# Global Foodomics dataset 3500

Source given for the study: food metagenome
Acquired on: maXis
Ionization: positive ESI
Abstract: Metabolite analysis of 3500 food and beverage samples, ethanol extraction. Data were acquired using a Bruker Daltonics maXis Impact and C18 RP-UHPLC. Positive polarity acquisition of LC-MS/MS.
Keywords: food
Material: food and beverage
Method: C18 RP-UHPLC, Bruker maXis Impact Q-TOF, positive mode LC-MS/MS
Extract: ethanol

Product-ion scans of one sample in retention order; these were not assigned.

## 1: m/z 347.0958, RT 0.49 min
347.0942 = 75; 345.0785 = 12; 305.1099 = 5; 304.1089 = 11; 303.1041 = 100; 302.0834 = 6; 301.0890 = 19; 271.0321 = 4; 261.0992 = 33; 259.0756 = 9; 243.0794 = 5; 227.0598 = 7; 185.0446 = 7; 167.0738 = 5; 154.0476 = 4; 137.0623 = 6; 128.0726 = 6; 113.0309 = 6

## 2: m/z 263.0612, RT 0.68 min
237.0298 = 13; 219.0191 = 17; 208.9970 = 17; 201.0080 = 14; 190.9866 = 39; 182.0348 = 40; 177.0087 = 21; 172.9761 = 54; 168.0182 = 34; 163.0084 = 18; 158.9977 = 44; 154.0205 = 37; 154.0043 = 26; 149.0113 = 14; 148.9743 = 12; 145.0165 = 11; 144.9841 = 14; 140.0060 = 100; 132.9982 = 11; 131.0007 = 31; 130.9644 = 9; 128.0237 = 13; 126.9720 = 19; 126.0081 = 29; 119.0161 = 8; 117.0025 = 24; 114.0086 = 87; 112.9566 = 8; 110.9775 = 14; 105.0031 = 60; 100.9934 = 14; 95.9982 = 30; 91.0066 = 11; 86.9925 = 11; 82.9829 = 9; 82.0010 = 15

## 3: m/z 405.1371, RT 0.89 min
405.1360 = 100; 403.1205 = 12; 345.1147 = 13; 344.1377 = 5; 343.1374 = 32; 303.1039 = 4; 261.0936 = 7; 166.0748 = 5; 148.0466 = 5; 147.0440 = 12

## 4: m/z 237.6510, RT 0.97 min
229.1579 = 11; 200.1752 = 6; 183.1127 = 21; 155.1216 = 6; 148.0347 = 7; 144.0626 = 7; 138.0905 = 5; 136.0605 = 7; 130.1070 = 12; 130.0860 = 8; 129.1028 = 94; 128.0669 = 6; 115.0559 = 6; 102.0546 = 7; 85.0873 = 13; 84.0827 = 100; 84.0463 = 56; 72.0827 = 7

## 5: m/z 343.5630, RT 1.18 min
182.0531 = 3; 181.0504 = 17; 164.0425 = 12; 163.0400 = 100; 145.0293 = 8; 135.0454 = 11; 117.0338 = 3

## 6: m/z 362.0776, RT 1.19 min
333.0346 = 3; 297.0321 = 3; 273.0309 = 4; 255.0175 = 7; 237.0092 = 5; 219.0189 = 10; 203.0362 = 4; 201.0050 = 7; 185.0435 = 6; 181.0518 = 18; 171.0002 = 3; 164.0420 = 13; 163.0396 = 100; 151.0413 = 4; 145.0266 = 10; 143.0019 = 5; 137.0595 = 5; 135.0449 = 11; 128.9878 = 3; 117.0363 = 5; 98.9767 = 5; 85.0289 = 3

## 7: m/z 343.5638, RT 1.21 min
182.0553 = 2; 181.0504 = 23; 164.0438 = 11; 163.0393 = 100; 145.0301 = 10; 135.0449 = 12; 117.0338 = 4

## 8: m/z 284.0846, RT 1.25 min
233.0344 = 28; 215.0227 = 40; 209.0340 = 33; 207.0553 = 20; 205.0393 = 31; 196.0510 = 61; 191.0232 = 42; 189.0436 = 21; 187.0281 = 45; 182.0518 = 35; 173.0466 = 20; 173.0129 = 36; 171.0326 = 36; 169.0194 = 42; 161.0496 = 47; 161.0129 = 29; 159.0496 = 26; 155.0028 = 29; 153.0227 = 23; 143.0389 = 92; 143.0024 = 73; 135.0316 = 100; 126.0267 = 58; 125.0291 = 38; 124.9924 = 61; 121.0356 = 27; 117.0221 = 21; 113.0601 = 20; 113.0369 = 47; 112.0297 = 55; 108.0167 = 15; 104.0324 = 35; 103.0244 = 29; 98.9755 = 20; 94.0195 = 20; 85.0138 = 16

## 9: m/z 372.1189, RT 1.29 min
251.0456 = 4; 233.0345 = 6; 215.0232 = 5; 209.0363 = 2; 205.0469 = 3; 200.0619 = 3; 199.0582 = 100; 196.0499 = 28; 191.0231 = 4; 187.0300 = 4; 183.0603 = 5; 182.0528 = 11; 174.0553 = 5; 173.0469 = 4; 173.0126 = 3; 171.0343 = 2; 169.0183 = 3; 160.0576 = 3; 159.0497 = 3; 151.0522 = 2; 143.0394 = 3; 135.0312 = 19; 131.0705 = 2; 126.0270 = 10; 124.9916 = 3; 117.0212 = 6; 113.0365 = 3; 112.0294 = 3; 108.0159 = 3; 104.0309 = 3

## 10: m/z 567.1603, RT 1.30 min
392.0950 = 12; 391.0918 = 95; 373.0811 = 25; 350.0855 = 10; 349.0812 = 60; 348.1052 = 8; 347.1017 = 48; 331.0707 = 38; 330.0944 = 9; 329.0911 = 62; 311.0813 = 12; 305.0915 = 12; 301.0966 = 10; 293.0552 = 29; 289.0597 = 14; 287.0818 = 35; 285.1010 = 14; 275.0442 = 63; 269.0684 = 15; 267.0913 = 12; 251.0447 = 44; 234.0368 = 10; 233.0338 = 100; 231.0550 = 38; 215.0233 = 89; 213.0438 = 28; 209.0334 = 14; 197.0113 = 9; 191.0236 = 22; 189.0444 = 12; 187.0282 = 15; 173.0128 = 17; 171.0337 = 16; 169.0171 = 9; 153.0233 = 10; 98.9768 = 12

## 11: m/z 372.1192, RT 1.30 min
251.0451 = 4; 233.0339 = 6; 215.0233 = 6; 209.0359 = 3; 205.0437 = 3; 200.0620 = 3; 199.0585 = 100; 196.0503 = 31; 191.0235 = 5; 187.0299 = 4; 183.0611 = 4; 182.0523 = 11; 174.0556 = 4; 173.0480 = 5; 173.0129 = 4; 171.0341 = 2; 169.0184 = 3; 168.0564 = 2; 161.0532 = 2; 160.0576 = 4; 159.0495 = 3; 143.0386 = 3; 143.0020 = 2; 135.0321 = 20; 131.0714 = 3; 126.0262 = 10; 124.9917 = 2; 117.0211 = 6; 113.0368 = 3; 112.0295 = 3; 104.0320 = 2

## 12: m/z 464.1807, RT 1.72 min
306.1396 = 10; 305.1368 = 100; 287.1252 = 15; 265.1447 = 14; 247.1308 = 4; 229.1254 = 3; 217.1237 = 2; 203.1080 = 4; 201.1275 = 3; 187.1150 = 3; 185.0443 = 2; 175.0755 = 4; 173.1298 = 5

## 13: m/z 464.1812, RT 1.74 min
339.1130 = 2; 306.1394 = 9; 305.1367 = 100; 287.1261 = 13; 265.1434 = 12; 247.1313 = 7; 211.1105 = 2; 203.1097 = 3; 201.1259 = 3; 187.1131 = 2; 175.1107 = 2; 175.0758 = 3; 173.1298 = 6; 159.0824 = 2

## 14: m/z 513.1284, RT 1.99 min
374.0839 = 7; 373.0817 = 20; 356.0743 = 6; 355.0700 = 34; 347.0941 = 2; 337.0591 = 6; 251.0414 = 7; 237.0314 = 2; 234.0354 = 13; 233.0339 = 84; 224.0283 = 2; 217.0381 = 3; 216.0282 = 8; 215.0228 = 100; 201.0057 = 3; 199.0212 = 3; 198.0161 = 7; 197.0128 = 68; 189.0430 = 4; 171.0356 = 6; 153.0224 = 8; 137.0606 = 2

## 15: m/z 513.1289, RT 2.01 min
374.0833 = 4; 373.0810 = 20; 356.0766 = 6; 355.0707 = 24; 347.0980 = 3; 337.0644 = 7; 252.0512 = 2; 251.0452 = 10; 234.0369 = 7; 233.0341 = 83; 216.0269 = 10; 215.0694 = 6; 215.0237 = 100; 198.0173 = 6; 197.0130 = 81; 189.0459 = 4; 171.0327 = 7; 153.0232 = 12

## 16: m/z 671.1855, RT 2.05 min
515.1353 = 7; 497.1282 = 2; 396.0990 = 3; 374.0826 = 13; 373.0811 = 80; 357.0784 = 3; 356.0742 = 17; 355.0711 = 100; 353.0594 = 3; 349.0890 = 30; 338.0637 = 2; 337.0602 = 10; 251.0467 = 6; 234.0370 = 3; 233.0342 = 48; 216.0268 = 4; 215.0235 = 49; 198.0169 = 5; 197.0125 = 38; 185.0410 = 4; 153.0224 = 2

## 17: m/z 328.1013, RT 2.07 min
224.0911 = 4; 202.1098 = 5; 166.0580 = 4; 165.0555 = 24; 148.0478 = 14; 147.0446 = 100; 119.0492 = 9

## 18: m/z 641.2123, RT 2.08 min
501.1643 = 4; 485.1526 = 5; 484.1599 = 25; 483.1549 = 100; 382.1234 = 2; 381.1223 = 9; 364.1158 = 5; 363.1108 = 24; 345.1047 = 4; 339.1120 = 19; 322.1022 = 4; 321.1020 = 31; 304.0942 = 5; 303.0916 = 18

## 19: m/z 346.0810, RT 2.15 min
317.0367 = 5; 257.0335 = 5; 239.0216 = 5; 237.0325 = 5; 221.0131 = 7; 219.0182 = 16; 203.0039 = 7; 201.0081 = 16; 187.0370 = 3; 185.0432 = 6; 170.9976 = 5; 166.0573 = 3; 165.0559 = 25; 158.9999 = 3; 148.0484 = 11; 147.0449 = 100; 143.0011 = 4; 140.9845 = 3; 128.9861 = 3; 124.9911 = 3; 119.0507 = 12; 110.9771 = 5; 98.9778 = 8; 91.0565 = 2

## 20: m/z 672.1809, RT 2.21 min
383.0636 = 3; 350.0945 = 12; 349.0902 = 100; 187.0368 = 6; 185.0434 = 20; 165.0549 = 10; 147.0450 = 5

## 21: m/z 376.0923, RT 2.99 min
287.0452 = 5; 269.0345 = 5; 251.0215 = 5; 237.0301 = 9; 234.0184 = 3; 233.0134 = 5; 219.0190 = 11; 201.0074 = 16; 195.0660 = 23; 189.0065 = 3; 185.0423 = 11; 178.0576 = 12; 177.0549 = 100; 161.0122 = 3; 158.9934 = 2; 150.9702 = 3; 149.0604 = 8; 146.0309 = 4; 145.0288 = 39; 128.9873 = 4; 117.0355 = 9; 110.9777 = 4; 109.0267 = 4; 89.0401 = 3

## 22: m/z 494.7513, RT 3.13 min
426.1524 = 3; 409.1356 = 3; 345.2482 = 4; 332.1064 = 7; 331.1013 = 100; 316.1061 = 3; 315.1266 = 4; 311.1342 = 3; 246.1867 = 11; 245.0766 = 8; 229.1542 = 3; 228.1729 = 3; 201.0908 = 4; 200.1004 = 4; 187.0727 = 6; 187.0371 = 5; 185.0432 = 3; 184.0796 = 4; 183.0769 = 11; 173.0900 = 4; 163.0376 = 3; 155.0838 = 16; 147.0444 = 5; 130.1047 = 4; 129.1035 = 15; 128.0721 = 3; 120.0799 = 3; 102.0572 = 6; 84.0460 = 3

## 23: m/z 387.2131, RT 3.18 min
339.2053 = 3; 267.0302 = 4; 259.0934 = 5; 256.1675 = 4; 241.0826 = 6; 231.0987 = 5; 228.1719 = 6; 225.0776 = 10; 218.1514 = 14; 213.0894 = 3; 210.1611 = 3; 208.0697 = 7; 207.0662 = 65; 202.1275 = 3; 201.1237 = 15; 195.1144 = 4; 195.0770 = 4; 192.0418 = 4; 183.1512 = 5; 183.1136 = 17; 177.0571 = 5; 176.0429 = 4; 175.0405 = 19; 167.0817 = 5; 156.1034 = 4; 147.0457 = 10; 145.0279 = 3; 138.0913 = 3; 137.0585 = 3; 130.1075 = 4; 129.1031 = 100; 119.0533 = 3; 102.0568 = 18; 84.0824 = 27; 84.0459 = 16; 72.0839 = 6

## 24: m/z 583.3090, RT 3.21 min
583.3098 = 27; 581.2914 = 6; 567.3184 = 5; 471.2666 = 22; 470.2609 = 100; 438.2724 = 9; 399.2225 = 4; 374.2102 = 6; 373.2081 = 34; 340.2075 = 7; 339.2029 = 29; 324.2120 = 6; 323.2076 = 27; 311.2088 = 20; 305.1354 = 12; 276.1542 = 13; 265.1442 = 10; 259.0945 = 6; 242.1498 = 12; 241.1372 = 10; 240.1342 = 71; 230.1217 = 4; 229.1202 = 11; 227.1562 = 5; 226.1565 = 26; 212.1397 = 6; 201.1251 = 6; 199.1087 = 4; 171.1150 = 9; 170.1001 = 6; 169.0977 = 50; 143.1161 = 4; 142.1059 = 5; 141.1026 = 41; 129.1029 = 18; 70.0679 = 14

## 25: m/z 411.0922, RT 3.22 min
409.1844 = 100; 409.0995 = 2; 235.0972 = 4; 229.1172 = 2; 203.0535 = 3; 195.1382 = 6; 177.0570 = 3; 175.1501 = 3; 164.0425 = 12; 163.0394 = 73; 154.1321 = 2; 153.1282 = 6; 147.0422 = 4; 145.0299 = 10; 137.0583 = 6; 136.0491 = 2; 135.1172 = 7; 135.0452 = 14; 127.0384 = 6; 117.0328 = 5; 109.0309 = 2; 85.0300 = 2

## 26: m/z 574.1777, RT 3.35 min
428.1428 = 2; 411.1348 = 5; 410.1301 = 21; 392.1185 = 7; 366.1418 = 7; 349.1339 = 3; 348.1304 = 11; 266.0895 = 12; 248.0777 = 4; 240.1322 = 2; 230.0675 = 3; 222.0989 = 23; 213.0762 = 8; 204.0880 = 8; 201.1241 = 4; 184.0747 = 6; 183.0764 = 3; 178.0733 = 4; 173.0919 = 5; 155.0808 = 2; 148.0597 = 3; 147.0439 = 3; 137.0638 = 7; 136.0625 = 100; 129.1041 = 5; 127.0385 = 5; 113.0253 = 2; 97.0296 = 3

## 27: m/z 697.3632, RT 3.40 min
697.3628 = 43; 680.3572 = 5; 623.8430 = 5; 602.3259 = 5; 601.3191 = 10; 574.8032 = 7; 574.3046 = 9; 567.3154 = 9; 563.2801 = 4; 551.3195 = 12; 452.2507 = 17; 438.2724 = 16; 410.2763 = 5; 358.1593 = 6; 355.1993 = 7; 340.2076 = 10; 339.2030 = 57; 324.2122 = 6; 323.2076 = 32; 312.2112 = 6; 311.2086 = 33; 259.0939 = 5; 247.1301 = 5; 242.1476 = 6; 241.1371 = 12; 240.1349 = 100; 229.1206 = 6; 226.1560 = 19; 212.1408 = 6; 201.1243 = 6; 170.1002 = 7; 169.0982 = 60; 148.0612 = 7; 141.1030 = 30; 129.1030 = 8; 70.0667 = 6

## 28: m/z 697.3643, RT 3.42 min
697.3625 = 38; 623.8401 = 5; 602.3217 = 5; 601.3200 = 11; 574.8062 = 8; 574.3036 = 6; 567.3159 = 9; 551.3195 = 10; 453.2512 = 5; 452.2491 = 16; 438.2723 = 17; 434.2397 = 6; 358.1590 = 5; 355.1999 = 11; 340.2065 = 11; 339.2039 = 52; 324.2113 = 7; 323.2079 = 27; 312.2118 = 8; 311.2091 = 32; 247.1308 = 5; 242.1465 = 5; 241.1369 = 14; 240.1350 = 100; 229.1206 = 8; 227.1592 = 7; 226.1566 = 25; 212.1390 = 6; 201.1248 = 8; 170.0999 = 7; 169.0979 = 69; 143.1191 = 8; 141.1028 = 33; 129.1030 = 11; 115.0887 = 5; 70.0674 = 8

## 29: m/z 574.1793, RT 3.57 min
572.3502 = 5; 572.2399 = 3; 571.2239 = 3; 428.1419 = 3; 411.1301 = 4; 410.1295 = 15; 392.1229 = 4; 367.1467 = 3; 366.1429 = 6; 351.2057 = 3; 349.1328 = 4; 348.1266 = 15; 327.1838 = 2; 299.1447 = 3; 283.1509 = 4; 266.0816 = 3; 257.0677 = 3; 248.0870 = 3; 245.0813 = 3; 235.1083 = 2; 223.1069 = 4; 222.1000 = 13; 221.1162 = 2; 215.1368 = 3; 213.0765 = 9; 204.0912 = 10; 184.0740 = 20; 173.1304 = 4; 147.0441 = 6; 137.0657 = 9; 136.0625 = 100; 129.1003 = 2; 127.0398 = 5; 109.0307 = 5; 104.1092 = 5; 97.0309 = 4

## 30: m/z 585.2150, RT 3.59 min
585.2148 = 100; 568.2020 = 1; 567.2051 = 2; 526.1976 = 1; 525.1960 = 5; 524.2180 = 5; 523.2148 = 15; 484.1856 = 1; 483.1814 = 2; 442.1765 = 1; 441.1736 = 5; 403.1210 = 1; 347.0935 = 1; 345.0814 = 1; 329.0838 = 4; 301.0894 = 1; 279.1201 = 1; 204.0769 = 1; 141.0523 = 1; 140.0452 = 1

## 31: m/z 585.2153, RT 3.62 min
585.2159 = 100; 582.2875 = 1; 567.2088 = 2; 558.0211 = 2; 525.1996 = 5; 524.2187 = 6; 523.2147 = 13; 483.1850 = 3; 441.1736 = 4; 366.1421 = 1; 355.1737 = 1; 341.1303 = 1; 329.0837 = 3; 311.0783 = 1; 292.1755 = 1; 279.1178 = 1; 275.1270 = 2; 275.0904 = 1; 267.0845 = 1; 221.0805 = 2; 219.0989 = 1; 211.0933 = 1; 209.0815 = 2; 199.1481 = 1; 195.1051 = 1; 193.0846 = 3; 189.0896 = 1; 185.0438 = 1; 184.0741 = 2; 181.0854 = 2; 177.0537 = 2; 167.0710 = 5; 163.0775 = 2; 141.0510 = 1; 136.0596 = 2; 135.0796 = 1

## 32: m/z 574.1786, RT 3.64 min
572.3563 = 6; 554.3464 = 3; 415.1945 = 3; 411.1338 = 5; 410.1314 = 16; 409.1465 = 2; 392.1200 = 3; 366.1415 = 9; 348.1309 = 11; 287.0536 = 4; 266.0894 = 7; 248.0795 = 3; 230.0671 = 2; 222.0995 = 15; 213.0763 = 8; 204.0872 = 10; 184.0740 = 17; 147.0447 = 5; 137.0637 = 6; 136.0625 = 100; 127.0385 = 5; 109.0300 = 3; 104.1084 = 3; 97.0302 = 3

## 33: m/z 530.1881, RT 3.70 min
384.1518 = 4; 367.1447 = 17; 366.1421 = 89; 349.1347 = 9; 348.1304 = 46; 306.1209 = 3; 294.1205 = 4; 264.1089 = 4; 231.0873 = 5; 223.1036 = 10; 222.0993 = 69; 214.0799 = 4; 213.0769 = 30; 205.0920 = 7; 204.0883 = 46; 184.0740 = 9; 147.0441 = 7; 137.0659 = 9; 136.0626 = 100; 127.0395 = 12; 109.0289 = 8; 97.0298 = 5; 87.0473 = 3; 69.0358 = 2

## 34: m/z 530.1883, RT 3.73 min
528.3301 = 38; 384.1511 = 2; 367.1439 = 7; 366.1416 = 38; 349.1342 = 4; 348.1307 = 22; 294.1190 = 2; 231.0858 = 3; 223.1013 = 3; 222.0997 = 31; 213.0767 = 11; 205.0902 = 3; 204.0878 = 22; 185.0773 = 7; 184.0736 = 100; 147.0430 = 4; 137.0639 = 3; 136.0621 = 45; 127.0397 = 4; 124.9984 = 3; 109.0288 = 4; 104.1089 = 15; 97.0298 = 4; 86.0981 = 3

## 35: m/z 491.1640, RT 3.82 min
491.1623 = 85; 489.2368 = 12; 431.1424 = 23; 430.1644 = 34; 429.1647 = 100; 411.1458 = 7; 348.1258 = 7; 347.1208 = 17; 329.1144 = 9; 327.1235 = 4; 325.1364 = 5; 303.0867 = 4; 253.1427 = 4; 209.1556 = 9; 201.1297 = 6; 191.0787 = 4; 184.0688 = 5; 177.0542 = 6; 173.1297 = 8; 171.1188 = 4; 165.0943 = 5; 163.0759 = 5; 159.1133 = 5; 151.0767 = 6; 149.0956 = 5; 149.0634 = 5; 147.0469 = 6; 137.0636 = 4; 136.0629 = 8; 135.1150 = 5; 121.1013 = 4; 121.0653 = 7; 93.0715 = 5

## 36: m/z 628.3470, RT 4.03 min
628.3458 = 36; 625.0344 = 3; 587.2042 = 3; 469.1933 = 2; 467.2953 = 7; 466.2921 = 30; 409.1983 = 2; 369.1504 = 3; 331.1573 = 3; 185.0768 = 5; 184.0734 = 100; 137.0626 = 2; 104.1075 = 16

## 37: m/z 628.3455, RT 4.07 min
628.3447 = 32; 625.0358 = 3; 467.2984 = 8; 466.2935 = 34; 448.2880 = 2; 369.1687 = 2; 185.0772 = 6; 184.0740 = 100; 167.0701 = 2; 124.9994 = 6; 105.1101 = 3; 104.1086 = 17; 86.0979 = 3

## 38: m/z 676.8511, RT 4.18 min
675.3227 = 9; 674.3831 = 5; 631.3295 = 5; 597.2822 = 2; 516.3649 = 4; 515.3533 = 9; 514.3508 = 35; 496.3371 = 3; 455.2198 = 2; 387.2716 = 3; 309.1267 = 2; 295.2644 = 4; 277.2486 = 3; 259.2428 = 3; 247.1292 = 5; 227.1049 = 3; 215.1089 = 3; 197.1276 = 2; 187.1106 = 2; 185.0754 = 8; 184.0743 = 100; 148.0618 = 3; 136.0586 = 3; 135.1189 = 3; 127.0372 = 2; 125.0022 = 4; 104.1081 = 23; 86.0983 = 2

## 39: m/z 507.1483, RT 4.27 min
507.1494 = 22; 463.1577 = 6; 435.0901 = 3; 418.1186 = 18; 417.1141 = 57; 350.0976 = 6; 349.0891 = 18; 343.1027 = 13; 339.1068 = 6; 321.0994 = 10; 299.1122 = 3; 271.0454 = 3; 254.0719 = 8; 253.0691 = 100; 205.1599 = 3; 187.1496 = 3; 187.0399 = 8; 185.0432 = 13; 184.0745 = 5; 178.0581 = 10; 177.0558 = 90; 161.1345 = 3; 149.0649 = 3; 147.1165 = 3; 147.0436 = 6; 145.1002 = 3; 145.0295 = 27; 137.0596 = 3; 136.0622 = 5; 135.1170 = 5; 133.1012 = 4; 127.0414 = 4; 121.1028 = 4; 119.0872 = 3; 117.0359 = 3; 109.1019 = 3

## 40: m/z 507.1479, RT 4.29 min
507.1465 = 16; 463.1598 = 5; 435.0915 = 4; 419.1229 = 4; 418.1180 = 21; 417.1170 = 93; 350.0925 = 3; 349.0919 = 16; 344.1101 = 2; 343.0983 = 11; 291.2334 = 3; 271.0767 = 4; 271.0442 = 4; 254.0707 = 12; 253.0688 = 100; 253.0333 = 5; 219.1016 = 8; 191.1429 = 3; 185.0835 = 3; 185.0443 = 8; 184.0712 = 4; 178.0566 = 6; 177.0553 = 30; 163.0394 = 4; 161.1308 = 2; 153.0545 = 2; 149.1284 = 3; 147.1209 = 3; 147.0431 = 4; 145.0513 = 3; 145.0306 = 5; 137.0605 = 3; 136.0605 = 3; 135.1188 = 3; 133.1009 = 3; 85.0321 = 3
